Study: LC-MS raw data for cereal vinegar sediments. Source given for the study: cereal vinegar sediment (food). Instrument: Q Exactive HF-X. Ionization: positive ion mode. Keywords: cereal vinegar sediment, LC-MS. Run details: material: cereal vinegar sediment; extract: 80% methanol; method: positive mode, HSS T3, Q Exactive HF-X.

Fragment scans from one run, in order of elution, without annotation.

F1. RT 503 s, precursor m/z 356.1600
strong (>30%): 72.0816 116.0713 310.1556 356.1584
medium (5-30%): 70.0660 86.0972 114.0920 120.0813 142.0868 181.0978 191.0820 207.1010 215.1396

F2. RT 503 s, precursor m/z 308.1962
strong (>30%): 177.0552 221.0792 308.1966
medium (5-30%): 145.0291 194.0817 244.0973 262.1070 262.1916 290.1041
weak (<5%): 69.0344 70.0660 77.0347 86.0973 97.0291 149.0214 152.0711 263.1396

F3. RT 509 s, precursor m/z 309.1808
strong (>30%): 177.0553 309.1810
medium (5-30%): 69.0343 145.0290 178.0590 264.1142
weak (<5%): 282.1250

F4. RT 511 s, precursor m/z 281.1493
strong (>30%): 177.1029 195.1133 263.1396 281.1534
medium (5-30%): 72.0816 86.0973 135.0923 165.0190 175.0190 235.1450 236.0909
weak (<5%): 70.0658 147.0926 149.1078 155.1180 178.0863 193.0984 194.1181 217.0747 221.1298 235.1136 264.1233

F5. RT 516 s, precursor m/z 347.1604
strong (>30%): 70.0658 186.0918 252.1601 347.1583
medium (5-30%): 72.0815 81.0343 84.0452 86.0972 120.0813 137.0603 138.0921 165.1024 188.0922 202.0873 202.1084 204.1022 301.1560 302.1400 311.1099 329.1138 329.1515 330.1357

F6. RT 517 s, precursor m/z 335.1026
strong (>30%): 244.1003 289.0978 317.0928 335.1017
medium (5-30%): 70.0660 116.0712 121.0653 243.0925 245.1059 271.0865 272.0949 273.1028 299.0826 307.1073 318.0975
weak (<5%): 290.1029 300.0901

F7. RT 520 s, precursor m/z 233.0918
strong (>30%): 173.0728 185.0715 187.0881 189.0917 215.0828 233.0950
medium (5-30%): 70.0660 72.0816 81.0341 86.0972 120.0811 129.0702 157.0654 174.0669 175.0758 187.0747 188.0711 197.0717 202.0742 205.0488 205.0670 216.0659

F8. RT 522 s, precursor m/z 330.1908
strong (>30%): 235.0973 285.1244 315.0875
medium (5-30%): 86.0973 165.0552 175.0761 236.1005 241.1104 270.1133 287.1405
weak (<5%): 72.0816 193.0860 258.2071

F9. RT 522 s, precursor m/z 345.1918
strong (>30%): 70.0659 81.0342 188.1077 285.1609 286.1444 345.1915
medium (5-30%): 72.0815 84.0450 86.0972 100.1128 109.0292 137.0598 152.1077 242.1564 267.1493 285.1167 287.1032 299.1421 302.1281 311.1398 327.1372 327.1828

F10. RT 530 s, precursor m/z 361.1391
strong (>30%): 168.0661 287.1398 315.1348 361.1384
medium (5-30%): 70.0659 147.0917 148.0763 182.0691 184.0846 243.1135 264.1426 269.1292 271.1450 273.0378 285.1244 286.1471 289.1192 331.1298 333.1031 333.1458 343.1282 351.1137

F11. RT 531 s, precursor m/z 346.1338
strong (>30%): 323.1193
medium (5-30%): 215.1185 287.0993 305.1089 324.1232 346.1339

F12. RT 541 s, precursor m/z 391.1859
strong (>30%): 246.1137 247.1449 345.1830 355.1669 391.1848
medium (5-30%): 70.0661 72.0817 86.0972 97.0292 120.0814 180.1026 198.0916 198.1129 219.1500 228.1036 259.1447 266.1757 297.1606 347.1189 363.1926 369.1332 373.1810

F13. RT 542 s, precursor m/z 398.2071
strong (>30%): 138.1157 398.2062
medium (5-30%): 70.0658 72.0816 81.0339 86.0972 111.0445 111.0923 137.0597 137.1082 140.0710 144.1018 147.0923 160.1002 239.1393 288.1232 312.1259 314.1392 327.1347 354.2185 355.1667 383.1851

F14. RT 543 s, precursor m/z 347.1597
strong (>30%): 86.0975 154.0870 160.0976 188.1292 190.1235 202.0872 284.0930 329.1505 347.1591
medium (5-30%): 70.0660 72.0816 81.0345 120.0810 174.1139 182.0821 218.1190 256.0986 301.1192 301.1563 319.1306 329.1122 330.1353

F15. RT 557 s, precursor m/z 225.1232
strong (>30%): 147.0922 165.1028 225.1220
medium (5-30%): 70.0659 87.0448 101.9505 179.1182 181.1342 183.1136 207.1145
weak (<5%): 142.9770 160.9876

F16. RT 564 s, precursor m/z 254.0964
strong (>30%): 166.0505 249.0922 254.0992
medium (5-30%): 177.1031 194.0818 195.1136 213.0713 231.0816 237.1245
weak (<5%): 140.0346 250.0963

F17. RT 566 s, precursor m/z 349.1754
strong (>30%): 81.0344 183.1138 252.1609 289.1556 326.1384 349.1746
medium (5-30%): 70.0658 86.0972 105.0704 123.0810 137.0605 175.0876 190.1237 200.1079 225.1236 285.1859 287.2007 296.1287 303.2079 305.2122 314.1389 331.1650

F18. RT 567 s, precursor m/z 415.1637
strong (>30%): 245.0703 263.0807
medium (5-30%): 227.0598 268.0869
weak (<5%): 86.0973 343.1375

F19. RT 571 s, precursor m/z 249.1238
strong (>30%): 203.1193 249.1212
medium (5-30%): 70.0656 81.0344 95.0499 109.0288 120.0807 150.0552 152.0708 159.0806 167.0346 176.1075 187.0759 189.0549 189.0910 204.1024 205.0981 221.1312 231.0633 231.1109 231.1437 232.0985

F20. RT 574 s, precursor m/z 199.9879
strong (>30%): 154.0867
medium (5-30%): 106.9925 125.0032 128.9512 154.0423 158.9620 159.0071
weak (<5%): 126.0919 135.9458 182.0827 182.1165

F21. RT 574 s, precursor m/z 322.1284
strong (>30%): 86.0972 96.0450 132.1025 276.1231
medium (5-30%): 69.0707 70.0658 81.0342 130.0870 140.1076 148.1127 163.0872 178.0871 182.1557 192.1024 258.1122 262.1076 274.1081 277.1913 286.1082 294.1350 304.1212 304.1939

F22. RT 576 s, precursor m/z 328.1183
strong (>30%): 72.0816 86.0972 112.0762 170.1186 328.1166
medium (5-30%): 70.0657 81.0341 99.0443 107.0497 120.0808 130.0654 186.0917 188.0705 196.0769 221.0811 264.1582 268.0640 282.0780 283.1085 297.0764 305.1656 310.1100

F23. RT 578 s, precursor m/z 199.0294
strong (>30%): 106.9926 125.0031 158.0033
medium (5-30%): 153.1025 176.0139 181.0979
weak (<5%): 130.0082 151.0869 154.0867 163.0873

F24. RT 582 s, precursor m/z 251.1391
strong (>30%): 164.0712 191.1189 251.1376
medium (5-30%): 81.0342 86.0609 86.0973 125.0605 130.0086 164.0954 165.1029 191.0707 197.0820 206.1184 210.1136 211.1441 221.1656 224.0503 233.0459 233.1283 233.1672 234.1135 242.0611

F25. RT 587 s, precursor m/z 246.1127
strong (>30%): 70.0660 71.0693 120.0814 121.0655 121.0848 200.1077 228.1020 246.1116
medium (5-30%): 72.0818 86.0971 98.0607 131.0496 161.0604 200.0708 204.0669 204.1021 218.0817 218.1168 218.1388 219.1493 228.0666 228.1240

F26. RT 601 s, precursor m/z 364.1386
strong (>30%): 205.1342 233.1293 328.2025
medium (5-30%): 72.0816 166.0869 238.1085 251.1389 300.2080 302.2234 341.1488 346.1419 346.2129

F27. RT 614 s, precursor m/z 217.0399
strong (>30%): 148.0190 166.0296 176.0141
medium (5-30%): 108.0450 175.0750 176.0711 176.9725 189.0557 194.0250
weak (<5%): 199.1159 200.1286

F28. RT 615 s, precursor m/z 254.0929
strong (>30%): 168.1025 236.1290 254.0964
medium (5-30%): 88.0767 177.1029 195.1135 237.1243
weak (<5%): 140.0350

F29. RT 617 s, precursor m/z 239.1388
strong (>30%): 89.0605 194.1183 195.1137 239.1383
medium (5-30%): 69.0705 95.0860 114.0920 126.0557 133.0861 137.0967 138.0551 155.1183 177.1029 193.1339 195.1490 198.0024 211.0759 212.1287 216.0118 221.1313 221.1628 222.1133

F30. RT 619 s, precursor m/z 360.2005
strong (>30%): 177.0552 178.0586
medium (5-30%): 145.0290 146.0323 165.1029 166.1064 183.1135

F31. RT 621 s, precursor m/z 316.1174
strong (>30%): 190.1232 191.1266
medium (5-30%): 70.0659 131.0498 132.0531 200.1075 201.1111 225.1202 288.1786
weak (<5%): 224.1161

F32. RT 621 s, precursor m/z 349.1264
strong (>30%): 349.1250
medium (5-30%): 70.0658 81.0343 86.0968 95.0134 112.9991 116.0718 121.0654 121.1213 135.0445 167.0708 177.0554 188.1070 190.0861 215.1174 250.1063 252.0129 302.8546 303.1353 303.1711

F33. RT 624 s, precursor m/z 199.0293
strong (>30%): 106.9926 125.0031 158.0034
medium (5-30%): 153.1027 176.0140 181.0981
weak (<5%): 151.0870 163.0872

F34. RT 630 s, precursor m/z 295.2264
strong (>30%): 120.0812
medium (5-30%): 222.1284 267.1497
weak (<5%): 121.0848

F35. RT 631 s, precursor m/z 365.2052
strong (>30%): 252.1212 365.2024
medium (5-30%): 152.1078 154.0840 206.1168 234.1114 276.0991 286.2549 287.2566 347.2775
weak (<5%): 139.0371 252.0911 346.2745

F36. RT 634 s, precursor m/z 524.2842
strong (>30%): 242.1546 270.1495
medium (5-30%): 86.0970 156.0762 265.0410
weak (<5%): 70.0658 234.2959

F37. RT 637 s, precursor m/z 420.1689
strong (>30%): 376.1822
medium (5-30%): 273.0845 358.1711
weak (<5%): 70.0659 86.0971 149.0244

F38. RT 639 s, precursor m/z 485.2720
strong (>30%): 485.2755
medium (5-30%): 335.2202 337.2347 353.2301
weak (<5%): 53.9180 70.0656 81.0345 86.0974 87.0167 235.1312 364.9612

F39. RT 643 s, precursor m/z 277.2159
strong (>30%): 277.2175
medium (5-30%): 67.0550 69.0707 81.0342 81.0709 86.0969 93.0708 95.0862 107.0863 109.1018 121.1016 133.1016 135.1174 141.0551 147.1174 149.1332 151.0394 213.9702 232.0972 232.1350 235.1704 259.2061

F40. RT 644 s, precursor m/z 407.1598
strong (>30%): 361.1555 407.1572
medium (5-30%): 86.0972 363.1729
weak (<5%): 81.0340 295.1633 389.2010

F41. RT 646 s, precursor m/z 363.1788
strong (>30%): 363.1742
medium (5-30%): 70.0659 81.0342 86.0971 112.0396 120.0817 135.0443 139.0880 164.1084 220.1447 250.1084 276.0873 303.0098 308.0320 322.1321

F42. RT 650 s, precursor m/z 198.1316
strong (>30%): 106.9926 125.0031 158.0034
medium (5-30%): 115.9651 153.1029 176.0139 181.0979 198.1320
weak (<5%): 116.9767 130.0085

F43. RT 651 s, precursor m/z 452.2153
strong (>30%): 339.1906
medium (5-30%): 86.0973 111.1457 177.0544 188.0692 194.1182 198.0942 226.1076 258.1340 261.1029 293.1857 310.1186 311.1226 320.1206 321.1830 435.1927 452.2094
weak (<5%): 80.0412 357.3353

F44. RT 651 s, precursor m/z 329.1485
strong (>30%): 315.0875
medium (5-30%): 144.1022 262.1026 269.0804 283.1088 311.0947 311.1398 312.0825 329.1453
weak (<5%): 81.0341 86.0971 108.0446 267.1125 270.1124 302.1379

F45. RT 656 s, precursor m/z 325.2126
strong (>30%): 282.1133
medium (5-30%): 137.0956 166.1233 180.1389 254.1172
weak (<5%): 69.0704 81.0701 86.0968 95.0491 125.0961 211.1805 289.1794

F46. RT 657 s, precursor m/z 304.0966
strong (>30%): 216.1228 217.1302 244.1540 286.1647
medium (5-30%): 69.0705 149.0601 150.0547 151.0389 162.0351 163.0753 190.0300 202.0867 215.1189 218.1381 234.1129 243.1498 244.0973 258.1154 258.1468 286.1078
weak (<5%): 180.1023 190.0862

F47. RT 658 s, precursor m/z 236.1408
strong (>30%): 195.1150
medium (5-30%): 190.0864 218.0808 219.1500
weak (<5%): 177.1037 208.0152

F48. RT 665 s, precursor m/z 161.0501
strong (>30%): 138.0345 161.0502
medium (5-30%): 120.0240

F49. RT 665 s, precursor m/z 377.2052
strong (>30%): 377.2034
medium (5-30%): 70.0658 86.0972 95.0500 95.0863 99.0452 185.0704 190.1180 218.1174 222.2041 281.0938 338.7108 349.1086 359.0957 359.1405

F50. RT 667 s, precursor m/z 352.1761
strong (>30%): 60.0452 81.0343 86.0970 95.0859 119.0861 120.0814 121.1027 156.0333 163.1117 177.1273 191.9226 221.0301 275.2022 292.2282 301.0995 306.0765 306.1123 307.1076 310.0820 333.9124 334.1665 335.0958

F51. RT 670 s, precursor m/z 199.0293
strong (>30%): 106.9926 125.0031 158.0033
medium (5-30%): 176.0139 181.0977
weak (<5%): 130.0085 153.1027

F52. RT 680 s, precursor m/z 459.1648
strong (>30%): 167.0708
medium (5-30%): 63.9200 86.0966 181.0508 185.8517 195.0649 217.0866 253.9355 265.1021 298.1642 307.0969 324.1007 335.0953 339.1230 367.1165 390.3014 399.1439 441.2592

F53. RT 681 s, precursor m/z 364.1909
strong (>30%): 364.1920
medium (5-30%): 211.0768 250.1232 300.1509 318.1698 336.0827
weak (<5%): 59.0386 81.0342 86.0970 91.0551 100.0751 180.9287 232.1695 316.1400

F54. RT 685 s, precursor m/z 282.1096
strong (>30%): 178.1064 195.1133 196.1167
medium (5-30%): 135.0923 177.1030 282.1090
weak (<5%): 136.0959 150.1114

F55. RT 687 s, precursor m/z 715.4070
strong (>30%): 245.0480 267.0688 349.1469 367.1583
medium (5-30%): 67.0555 86.0972 227.0373 285.0805 385.1730 439.7072 442.7267
weak (<5%): 72.0822

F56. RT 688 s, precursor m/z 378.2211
strong (>30%): 337.1964 355.2063
medium (5-30%): 144.0663 187.0607 255.1181 273.1287 319.1853 378.2224
weak (<5%): 121.1014 237.1061

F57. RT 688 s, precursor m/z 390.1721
strong (>30%): 349.1467
medium (5-30%): 273.1671 367.1573 369.1942
weak (<5%): 96.0449 331.1345

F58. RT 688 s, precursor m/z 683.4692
strong (>30%): 353.2219
medium (5-30%): 253.1298 317.1987 335.2085 371.2285
weak (<5%): 271.1383

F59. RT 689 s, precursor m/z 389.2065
strong (>30%): 272.1652 349.1474
medium (5-30%): 149.0969 177.0913 244.1331 272.1326 276.0851 343.1664 348.1495 367.1569 369.1935 371.2578
weak (<5%): 187.0080 191.0010 230.1181 249.0470 353.2477

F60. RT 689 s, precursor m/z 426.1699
strong (>30%): 267.0684 285.0792
medium (5-30%): 229.0525 245.0482 257.0828 262.0666 265.0523 280.0749 329.1481 349.1468 367.1570
weak (<5%): 239.0734 267.1700 308.0943

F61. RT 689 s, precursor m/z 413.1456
strong (>30%): 310.1197
medium (5-30%): 254.1364 259.0592 266.1381 292.1084 310.0813 336.2102 353.2185 354.2206 367.1384 372.1935
weak (<5%): 125.9879 253.1270 300.0886 390.2035

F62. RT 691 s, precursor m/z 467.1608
strong (>30%): 369.1956
medium (5-30%): 351.1844 369.1456 387.2058
weak (<5%): 81.0705 126.0231 269.1060 333.1735

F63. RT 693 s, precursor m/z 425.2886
strong (>30%): 267.0686 285.0790 349.1471 365.2669 425.2921
medium (5-30%): 70.0662 147.0915 156.0266 232.0964 242.1548 245.0479 257.0843 262.0652 266.0714 292.1318 329.1477 348.1520 362.1563 367.1600 379.1643 384.1692
weak (<5%): 59.0497
